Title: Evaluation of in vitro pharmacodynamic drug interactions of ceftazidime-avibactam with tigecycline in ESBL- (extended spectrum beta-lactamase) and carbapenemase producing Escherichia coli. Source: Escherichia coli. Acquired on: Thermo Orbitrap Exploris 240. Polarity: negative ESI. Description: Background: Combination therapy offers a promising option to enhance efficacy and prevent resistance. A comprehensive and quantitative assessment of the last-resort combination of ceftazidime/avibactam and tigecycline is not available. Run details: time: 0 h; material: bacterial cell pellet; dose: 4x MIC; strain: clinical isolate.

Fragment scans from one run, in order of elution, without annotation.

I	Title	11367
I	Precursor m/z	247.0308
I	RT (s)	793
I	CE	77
peak_mz   Int.
77.011    100
124.020   92
64.953    53
166.940   16
END

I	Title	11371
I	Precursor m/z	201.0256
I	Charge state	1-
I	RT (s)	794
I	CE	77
peak_mz   Int.
59.014    100
66.087    5
146.182   5
157.037   5
END

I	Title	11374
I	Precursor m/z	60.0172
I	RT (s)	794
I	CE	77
peak_mz   Int.
60.017    100
END

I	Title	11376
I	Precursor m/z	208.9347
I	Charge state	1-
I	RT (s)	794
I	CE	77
peak_mz   Int.
76.178    100
60.652    97
122.188   96
58.589    84
95.454    84
48.963    83
END

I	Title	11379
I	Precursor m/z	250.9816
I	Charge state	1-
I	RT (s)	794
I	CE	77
peak_mz   Int.
120.610   100
155.888   97
END

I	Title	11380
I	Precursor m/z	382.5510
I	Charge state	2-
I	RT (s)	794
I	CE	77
peak_mz   Int.
94.029    100
134.048   100
100.776   95
86.555    91
130.708   90
190.611   84
END

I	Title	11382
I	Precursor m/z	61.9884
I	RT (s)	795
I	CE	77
peak_mz   Int.
61.988    100
45.994    7
END

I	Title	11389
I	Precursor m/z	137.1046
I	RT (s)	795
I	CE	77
peak_mz   Int.
137.105   100
99.926    19
51.060    10
END

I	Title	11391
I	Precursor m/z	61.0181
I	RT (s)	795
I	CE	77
peak_mz   Int.
61.018    100
END

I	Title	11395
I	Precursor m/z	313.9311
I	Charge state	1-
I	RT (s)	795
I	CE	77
peak_mz   Int.
61.988    100
116.833   20
305.494   17
72.280    16
136.041   14
END

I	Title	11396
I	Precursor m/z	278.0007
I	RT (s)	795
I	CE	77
peak_mz   Int.
61.989    100
72.381    79
145.378   72
94.782    65
250.566   63
191.318   60
END

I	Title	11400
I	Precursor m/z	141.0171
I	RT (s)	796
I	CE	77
peak_mz   Int.
59.014    100
END

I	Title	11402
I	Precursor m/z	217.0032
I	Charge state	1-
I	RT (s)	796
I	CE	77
peak_mz   Int.
59.014    100
174.993   24
217.003   11
110.902   4
END

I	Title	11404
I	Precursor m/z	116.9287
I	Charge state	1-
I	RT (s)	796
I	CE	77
peak_mz   Int.
116.929   100
99.926    40
73.030    27
END

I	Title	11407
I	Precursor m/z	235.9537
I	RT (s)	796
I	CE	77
peak_mz   Int.
59.014    100
80.657    53
108.618   41
151.295   41
END

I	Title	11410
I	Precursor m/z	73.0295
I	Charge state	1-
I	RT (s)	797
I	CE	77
peak_mz   Int.
73.030    100
40.012    5
END

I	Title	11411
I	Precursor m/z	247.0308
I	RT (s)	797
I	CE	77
peak_mz   Int.
77.011    100
124.020   98
64.953    40
105.036   25
END

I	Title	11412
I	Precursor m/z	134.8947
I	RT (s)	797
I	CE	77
peak_mz   Int.
134.895   100
99.926    14
74.019    2
END

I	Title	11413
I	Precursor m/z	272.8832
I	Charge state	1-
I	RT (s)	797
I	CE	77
peak_mz   Int.
116.929   100
99.926    42
94.995    12
94.982    9
END

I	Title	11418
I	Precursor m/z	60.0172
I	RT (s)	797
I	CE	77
peak_mz   Int.
60.017    100
END

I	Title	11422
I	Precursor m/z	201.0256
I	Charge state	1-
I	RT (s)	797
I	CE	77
peak_mz   Int.
59.014    100
157.036   8
201.025   7
47.569    6
87.395    5
95.247    5
123.327   5
END

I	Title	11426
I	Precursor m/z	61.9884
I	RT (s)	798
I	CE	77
peak_mz   Int.
61.988    100
45.994    6
END

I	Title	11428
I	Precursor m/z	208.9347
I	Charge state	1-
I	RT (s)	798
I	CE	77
peak_mz   Int.
82.364    100
83.031    86
78.781    84
72.444    80
51.732    73
190.440   71
END

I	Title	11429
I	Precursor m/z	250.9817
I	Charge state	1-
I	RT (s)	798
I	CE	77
peak_mz   Int.
64.375    100
58.283    87
67.436    86
END

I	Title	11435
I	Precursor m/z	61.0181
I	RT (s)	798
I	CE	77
peak_mz   Int.
61.018    100
END

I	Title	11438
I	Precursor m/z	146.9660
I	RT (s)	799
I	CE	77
peak_mz   Int.
61.988    100
129.020   7
85.030    4
45.994    3
57.035    2
END

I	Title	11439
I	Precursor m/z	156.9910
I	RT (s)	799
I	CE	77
peak_mz   Int.
59.014    100
148.983   11
45.824    9
116.256   8
END

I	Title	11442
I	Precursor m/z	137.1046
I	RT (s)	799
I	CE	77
peak_mz   Int.
137.105   100
99.926    24
94.981    13
END

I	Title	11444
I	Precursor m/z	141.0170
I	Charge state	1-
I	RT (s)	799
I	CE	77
peak_mz   Int.
59.014    100
END

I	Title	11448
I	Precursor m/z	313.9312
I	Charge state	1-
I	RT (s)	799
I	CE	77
peak_mz   Int.
61.989    100
98.474    23
51.646    20
138.510   19
END

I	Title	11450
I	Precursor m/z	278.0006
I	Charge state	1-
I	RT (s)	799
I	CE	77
peak_mz   Int.
134.569   100
245.014   82
54.124    73
END

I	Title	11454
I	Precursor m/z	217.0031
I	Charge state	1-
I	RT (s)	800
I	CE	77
peak_mz   Int.
59.014    100
174.993   30
217.003   10
86.935    5
END

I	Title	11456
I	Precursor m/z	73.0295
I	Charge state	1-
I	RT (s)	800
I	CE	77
peak_mz   Int.
73.030    100
63.255    6
END

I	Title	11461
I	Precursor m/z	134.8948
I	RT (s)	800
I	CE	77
peak_mz   Int.
134.895   100
99.926    12
110.988   2
65.959    2
126.910   2
END

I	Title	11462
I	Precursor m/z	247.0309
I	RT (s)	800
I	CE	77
peak_mz   Int.
124.020   100
77.011    83
230.502   30
64.953    28
91.197    28
168.615   26
70.360    24
64.099    22
END

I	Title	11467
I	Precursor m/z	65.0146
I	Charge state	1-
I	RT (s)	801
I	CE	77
peak_mz   Int.
65.015    100
56.591    6
END

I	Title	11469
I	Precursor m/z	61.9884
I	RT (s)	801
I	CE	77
peak_mz   Int.
61.988    100
45.994    7
END

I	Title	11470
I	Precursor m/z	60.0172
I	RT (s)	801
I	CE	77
peak_mz   Int.
60.017    100
END

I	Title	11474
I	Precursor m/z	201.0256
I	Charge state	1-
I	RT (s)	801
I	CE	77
peak_mz   Int.
59.014    100
201.027   9
71.072    5
62.053    5
160.932   5
END

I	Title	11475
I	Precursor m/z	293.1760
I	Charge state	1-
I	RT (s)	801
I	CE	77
peak_mz   Int.
221.155   100
236.105   52
220.146   40
63.038    8
148.189   8
END

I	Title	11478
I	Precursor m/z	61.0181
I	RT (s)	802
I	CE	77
peak_mz   Int.
61.018    100
END

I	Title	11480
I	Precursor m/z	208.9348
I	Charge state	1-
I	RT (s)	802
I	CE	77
peak_mz   Int.
88.526    100
174.911   96
END

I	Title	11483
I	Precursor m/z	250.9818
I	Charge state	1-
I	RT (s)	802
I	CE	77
peak_mz   Int.
81.603    100
166.665   98
60.471    93
235.657   88
55.908    88
138.346   87
END

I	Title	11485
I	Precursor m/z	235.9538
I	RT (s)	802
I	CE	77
peak_mz   Int.
59.014    100
132.139   44
113.711   42
129.508   39
END

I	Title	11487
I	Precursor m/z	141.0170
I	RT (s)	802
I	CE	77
peak_mz   Int.
59.014    100
END

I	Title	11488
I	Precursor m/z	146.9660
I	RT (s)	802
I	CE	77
peak_mz   Int.
61.988    100
129.019   6
45.994    4
85.030    3
57.035    2
END

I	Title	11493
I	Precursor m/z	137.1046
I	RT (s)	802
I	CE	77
peak_mz   Int.
137.105   100
94.981    18
99.926    16
93.034    15
END

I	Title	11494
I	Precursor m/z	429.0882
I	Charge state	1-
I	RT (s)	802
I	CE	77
peak_mz   Int.
128.036   100
77.134    93
136.299   86
56.335    85
56.380    85
59.527    85
226.877   84
71.177    83
153.068   79
END

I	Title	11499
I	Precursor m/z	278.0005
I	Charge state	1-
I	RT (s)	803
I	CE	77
peak_mz   Int.
61.989    100
92.248    75
92.519    75
129.653   70
163.141   69
260.972   66
135.482   61
END

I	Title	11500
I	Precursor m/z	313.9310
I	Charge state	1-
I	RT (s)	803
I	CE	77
peak_mz   Int.
61.988    100
214.179   15
107.787   15
64.454    14
66.494    14
END

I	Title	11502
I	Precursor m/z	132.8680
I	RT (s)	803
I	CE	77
peak_mz   Int.
115.004   100
132.868   51
71.014    46
72.993    13
43.019    12
END

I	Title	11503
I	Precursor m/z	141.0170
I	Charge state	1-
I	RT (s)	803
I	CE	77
peak_mz   Int.
59.014    100
60.017    97
44.594    39
END

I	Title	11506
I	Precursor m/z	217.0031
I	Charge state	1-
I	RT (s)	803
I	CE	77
peak_mz   Int.
59.014    100
174.992   30
217.004   5
129.806   5
213.649   5
51.245    5
164.525   4
END

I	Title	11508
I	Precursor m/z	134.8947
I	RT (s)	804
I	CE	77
peak_mz   Int.
134.895   100
99.926    13
92.893    2
END

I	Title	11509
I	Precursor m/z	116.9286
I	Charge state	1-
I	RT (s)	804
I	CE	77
peak_mz   Int.
116.929   100
99.926    42
73.030    24
82.870    3
END

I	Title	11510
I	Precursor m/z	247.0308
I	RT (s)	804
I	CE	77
peak_mz   Int.
77.011    100
124.020   94
64.953    48
56.044    45
END

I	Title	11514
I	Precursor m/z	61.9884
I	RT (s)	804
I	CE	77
peak_mz   Int.
61.988    100
45.994    6
END

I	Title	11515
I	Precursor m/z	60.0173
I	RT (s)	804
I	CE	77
peak_mz   Int.
60.017    100
59.014    1
END

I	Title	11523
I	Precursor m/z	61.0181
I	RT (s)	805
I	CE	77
peak_mz   Int.
61.018    100
END

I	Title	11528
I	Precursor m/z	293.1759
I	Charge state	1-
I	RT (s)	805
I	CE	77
peak_mz   Int.
221.155   100
220.147   54
236.105   50
71.014    9
274.880   9
258.900   9
193.160   8
110.057   7
END

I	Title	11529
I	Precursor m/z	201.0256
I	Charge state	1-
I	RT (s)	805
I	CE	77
peak_mz   Int.
59.014    100
107.133   5
72.876    5
102.953   5
86.936    5
END

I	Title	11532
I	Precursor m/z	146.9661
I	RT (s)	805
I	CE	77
peak_mz   Int.
61.988    100
129.019   11
85.030    5
45.994    4
57.035    3
101.025   3
103.040   3
END

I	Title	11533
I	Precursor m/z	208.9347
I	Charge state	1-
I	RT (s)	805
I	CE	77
peak_mz   Int.
200.742   100
73.030    87
49.712    86
74.505    86
END

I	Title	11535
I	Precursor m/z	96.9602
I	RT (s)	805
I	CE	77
peak_mz   Int.
96.960    100
78.959    82
79.957    24
62.961    2
63.034    2
END

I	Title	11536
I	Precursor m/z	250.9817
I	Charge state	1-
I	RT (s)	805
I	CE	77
peak_mz   Int.
86.047    100
183.839   99
237.723   99
144.624   98
74.825    96
115.085   94
END

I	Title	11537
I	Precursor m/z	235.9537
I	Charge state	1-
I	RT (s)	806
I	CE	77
peak_mz   Int.
59.014    100
181.978   46
76.139    38
END

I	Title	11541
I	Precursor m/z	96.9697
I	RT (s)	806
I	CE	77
peak_mz   Int.
78.959    100
79.957    41
96.970    31
76.970    4
74.920    3
END

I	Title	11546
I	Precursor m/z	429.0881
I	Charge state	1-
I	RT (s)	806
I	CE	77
peak_mz   Int.
128.035   100
143.047   70
273.821   67
113.713   64
160.677   62
197.571   61
95.524    61
102.579   57
66.559    56
END

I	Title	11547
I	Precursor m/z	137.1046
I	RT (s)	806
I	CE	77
peak_mz   Int.
137.105   100
99.926    36
94.981    19
END

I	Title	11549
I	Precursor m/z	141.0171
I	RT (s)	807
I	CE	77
peak_mz   Int.
59.014    100
END

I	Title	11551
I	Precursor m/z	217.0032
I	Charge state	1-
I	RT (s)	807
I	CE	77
peak_mz   Int.
59.014    100
174.993   27
96.960    20
217.003   11
177.002   4
END

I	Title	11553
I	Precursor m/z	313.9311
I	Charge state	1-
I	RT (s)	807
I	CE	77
peak_mz   Int.
61.988    100
94.887    19
252.180   15
62.360    14
56.879    14
93.808    14
222.528   13
END

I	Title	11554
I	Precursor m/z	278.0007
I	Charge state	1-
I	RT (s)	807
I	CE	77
peak_mz   Int.
94.904    100
50.762    91
155.064   84
216.766   83
92.752    80
60.111    80
66.534    79
69.284    75
66.295    70
END

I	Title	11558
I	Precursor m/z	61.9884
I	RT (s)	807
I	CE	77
peak_mz   Int.
61.988    100
45.993    6
END

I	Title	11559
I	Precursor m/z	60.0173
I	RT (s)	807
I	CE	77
peak_mz   Int.
60.017    100
END

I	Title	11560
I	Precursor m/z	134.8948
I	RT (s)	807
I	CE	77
peak_mz   Int.
134.895   100
99.926    15
57.783    1
45.529    1
77.537    1
54.251    1
END

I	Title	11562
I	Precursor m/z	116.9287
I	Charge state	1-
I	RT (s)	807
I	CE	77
peak_mz   Int.
116.929   100
99.926    37
73.030    19
END

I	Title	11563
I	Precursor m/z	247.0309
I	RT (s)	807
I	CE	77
peak_mz   Int.
77.011    100
124.020   86
68.053    32
138.084   29
END

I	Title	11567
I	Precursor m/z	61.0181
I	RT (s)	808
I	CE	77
peak_mz   Int.
61.018    100
END

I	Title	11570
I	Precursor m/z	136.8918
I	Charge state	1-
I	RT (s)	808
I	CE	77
peak_mz   Int.
136.892   100
99.926    13
END

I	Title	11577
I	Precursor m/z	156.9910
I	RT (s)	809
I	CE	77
peak_mz   Int.
59.014    100
47.769    9
100.784   9
108.294   9
43.704    9
END

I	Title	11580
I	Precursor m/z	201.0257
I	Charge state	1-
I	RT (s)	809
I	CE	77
peak_mz   Int.
59.014    100
201.027   9
157.037   6
149.053   4
END

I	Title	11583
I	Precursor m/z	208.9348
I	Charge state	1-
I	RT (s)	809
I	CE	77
peak_mz   Int.
99.135    100
53.048    97
112.890   92
95.007    88
194.159   83
189.153   80
90.904    80
67.896    79
166.211   78
63.001    74
67.931    74
82.066    73
74.913    73
62.048    73
END

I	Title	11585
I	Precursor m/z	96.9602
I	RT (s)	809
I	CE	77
peak_mz   Int.
96.960    100
79.957    21
78.959    17
END

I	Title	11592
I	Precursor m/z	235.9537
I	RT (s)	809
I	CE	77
peak_mz   Int.
59.014    100
187.337   44
121.989   43
55.398    42
82.745    42
61.968    41
165.463   40
175.376   40
59.471    40
57.202    39
END

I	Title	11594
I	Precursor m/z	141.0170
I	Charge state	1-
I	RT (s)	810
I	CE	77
peak_mz   Int.
59.014    100
END

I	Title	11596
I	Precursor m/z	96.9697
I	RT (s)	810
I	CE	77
peak_mz   Int.
79.957    100
78.959    79
END

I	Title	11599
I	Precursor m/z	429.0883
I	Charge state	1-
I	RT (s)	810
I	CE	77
peak_mz   Int.
128.035   100
90.053    71
55.209    65
90.636    59
114.443   58
54.366    58
58.576    55
88.809    50
END

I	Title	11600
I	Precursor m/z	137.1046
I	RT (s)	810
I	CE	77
peak_mz   Int.
137.105   100
99.926    45
119.018   16
94.981    14
50.029    10
END

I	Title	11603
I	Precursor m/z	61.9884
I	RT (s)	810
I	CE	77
peak_mz   Int.
61.988    100
45.994    7
END

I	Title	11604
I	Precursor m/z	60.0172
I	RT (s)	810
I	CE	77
peak_mz   Int.
60.017    100
59.014    1
END
